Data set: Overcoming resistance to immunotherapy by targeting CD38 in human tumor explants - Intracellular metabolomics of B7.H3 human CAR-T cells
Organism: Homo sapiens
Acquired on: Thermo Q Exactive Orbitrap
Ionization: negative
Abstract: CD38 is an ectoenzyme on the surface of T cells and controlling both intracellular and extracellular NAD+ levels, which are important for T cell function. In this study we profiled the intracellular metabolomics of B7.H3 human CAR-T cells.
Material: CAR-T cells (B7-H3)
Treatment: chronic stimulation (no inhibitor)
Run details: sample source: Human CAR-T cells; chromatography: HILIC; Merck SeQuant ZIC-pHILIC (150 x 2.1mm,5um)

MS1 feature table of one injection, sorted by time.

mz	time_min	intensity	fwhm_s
417.861	17.89	3.5e5	24
76.200	17.89	3.4e5	18
811.738	17.89	3.2e5	7
438.865	17.89	2.9e5	24
242.945	17.89	2.9e5	18
100.219	17.89	2.6e5	18
83.725	17.89	2.5e5	14
91.739	17.89	2.2e5	20
256.926	17.91	1.1e6	21
825.228	17.91	8.9e5	16
335.397	17.91	8.6e5	11
270.942	17.91	7.1e5	18
825.396	17.91	4.8e5	9
124.971	17.91	4.8e5	28
376.906	17.91	4.5e5	21
919.701	17.91	4.1e5	16
185.976	17.91	4.0e5	20
386.880	17.91	3.4e5	24
70.312	17.91	3.1e5	15
85.752	17.91	2.2e5	15
277.924	17.92	1.4e6	18
666.782	17.92	1.4e6	17
547.827	17.92	1.4e6	20
772.248	17.92	1.3e6	13
228.922	17.92	1.1e6	22
228.941	17.92	1.1e6	22
124.001	17.92	1.0e6	17
560.817	17.92	9.8e5	14
362.891	17.92	9.2e5	11
400.840	17.92	8.8e5	21
204.970	17.92	7.9e5	23
343.896	17.92	6.7e5	17
803.405	17.92	6.6e5	6
719.097	17.92	6.2e5	20
315.401	17.92	5.2e5	15
228.916	17.92	5.0e5	13
237.932	17.92	4.5e5	16
468.855	17.92	4.1e5	23
73.977	17.92	3.6e5	17
360.892	17.92	3.6e5	17
211.953	17.92	3.5e5	17
522.805	17.92	3.3e5	14
478.857	17.92	3.1e5	26
852.718	17.92	2.9e5	29
187.960	17.92	2.5e5	23
85.751	17.92	1.9e5	16
707.772	17.94	9.9e5	13
454.351	17.94	6.7e5	17
648.118	17.94	5.0e5	11
354.892	17.94	5.0e5	15
387.878	17.94	4.3e5	20
294.889	17.94	3.7e5	10
186.972	17.94	3.3e5	22
184.972	17.94	3.2e5	8
150.962	17.94	3.0e5	25
180.970	17.94	2.4e5	26
966.013	17.96	1.1e6	11
508.834	17.96	1.0e6	18
171.960	17.96	9.6e5	10
384.875	17.96	5.6e5	20
754.419	17.96	5.6e5	23
931.192	17.96	5.3e5	15
767.750	17.96	5.0e5	25
527.328	17.96	4.9e5	18
878.713	17.96	4.6e5	17
306.921	17.96	4.2e5	33
972.685	17.96	3.7e5	14
416.899	17.96	3.5e5	20
984.177	17.96	2.8e5	14
540.818	17.96	2.4e5	10
87.974	17.96	1.9e5	10
162.954	17.98	1.3e6	13
100.001	17.98	4.7e5	20
931.025	17.98	4.3e5	10
100.982	17.98	4.2e5	11
909.035	17.98	3.1e5	8
331.893	17.98	1.8e5	9
412.885	18.02	2.9e5	13
732.761	18.04	2.2e5	7
228.957	18.06	1.7e5	6
200.957	18.08	3.8e5	19
100.989	18.08	2.1e5	17
122.963	18.10	2.5e5	8
292.891	18.10	1.7e5	6
808.061	18.13	2.2e5	9
843.385	18.13	2.1e5	8
958.679	18.13	1.8e5	13
134.985	18.15	2.1e5	18
905.693	18.17	2.2e5	10
759.410	18.17	2.1e5	8
794.732	18.17	2.0e5	9
724.087	18.17	1.9e5	6
830.052	18.17	1.9e5	7
737.417	18.17	1.7e5	6
779.733	18.19	4.5e5	8
746.746	18.19	4.3e5	9
162.954	18.19	2.9e5	7
587.797	18.19	2.4e5	9
641.283	18.19	1.8e5	5
375.869	18.21	7.5e5	13
673.768	18.21	7.1e5	8
693.764	18.21	6.9e5	7
139.975	18.21	6.6e5	6
620.785	18.21	6.3e5	9
640.781	18.21	5.9e5	10
799.729	18.21	3.3e5	9
832.714	18.21	2.5e5	8
885.697	18.21	2.1e5	8
938.677	18.21	2.0e5	7
924.681	18.21	1.8e5	6
884.030	18.21	1.7e5	6
840.703	18.23	6.4e5	9
726.750	18.23	5.6e5	12
946.668	18.23	3.9e5	7
284.898	18.23	3.7e5	16
567.801	18.23	3.6e5	14
787.720	18.23	2.6e5	7
860.698	18.23	1.9e5	5
456.834	18.25	1.3e6	15
408.854	18.25	1.1e6	11
628.772	18.25	9.3e5	9
355.872	18.25	9.2e5	14
522.805	18.25	8.4e5	14
734.736	18.25	5.4e5	8
681.755	18.25	4.3e5	7
701.751	18.25	3.8e5	7
648.767	18.25	3.3e5	7
754.734	18.25	3.0e5	7
868.686	18.25	2.0e5	5
180.932	18.25	1.9e5	15
913.681	18.25	1.8e5	6
595.784	18.25	1.7e5	8
562.799	18.27	4.6e5	14
856.677	18.27	2.9e5	7
689.742	18.27	2.6e5	7
709.738	18.27	2.6e5	7
656.754	18.27	2.5e5	8
795.706	18.27	2.3e5	5
962.641	18.27	2.2e5	7
575.788	18.27	2.2e5	9
742.723	18.27	2.1e5	6
762.722	18.27	2.0e5	6
583.776	18.27	2.0e5	8
469.824	18.27	1.7e5	7
222.923	18.27	1.7e5	15
603.771	18.27	1.7e5	7
363.859	18.29	4.0e5	11
636.759	18.29	2.7e5	7
383.856	18.29	2.5e5	8
750.712	18.29	2.5e5	8
578.773	18.29	2.4e5	12
138.941	18.31	1.4e6	19
644.746	18.31	3.9e5	11
182.931	18.33	1.2e6	18
538.779	18.33	4.1e5	13
424.828	18.33	3.9e5	12
200.942	18.35	6.7e5	15
472.808	18.35	5.8e5	17
72.970	18.35	4.7e5	17
156.952	18.35	4.1e5	18
371.846	18.35	1.8e5	13
95.986	18.37	1.1e6	18
432.816	18.37	1.1e6	18
660.719	18.37	2.3e5	13
766.686	18.37	1.9e5	10
594.746	18.37	1.7e5	13
260.879	18.39	1.3e6	18
326.851	18.39	1.2e6	20
366.844	18.39	1.1e6	20
488.782	18.39	3.6e5	16
222.885	18.39	2.4e5	16
236.861	18.39	2.4e5	13
198.905	18.39	2.2e5	14
448.790	18.41	6.1e5	14
342.825	18.41	5.0e5	13
382.818	18.41	4.8e5	16
554.755	18.41	3.1e5	13
464.764	18.41	2.3e5	11
262.877	18.41	1.9e5	17
570.729	18.41	1.7e5	11
276.853	18.43	3.2e5	12
166.054	18.49	4.2e5	53
94.993	18.57	7.3e5	39
94.993	18.73	7.6e5	10
440.860	18.73	1.9e5	30
94.993	18.91	8.3e5	12
400.868	19.02	7.7e5	30
95.980	19.02	7.7e5	30
347.886	19.02	3.5e5	5
367.882	19.02	3.0e5	7
138.987	19.02	2.0e5	44
94.993	19.34	9.6e5	19
400.868	19.60	9.2e5	5
440.860	19.60	4.0e5	5
347.886	19.60	1.8e5	10
506.832	19.60	1.7e5	8
83.025	19.87	4.1e5	5
86.025	19.87	2.1e5	5
100.004	19.87	2.0e5	5
94.993	19.91	1.0e6	18
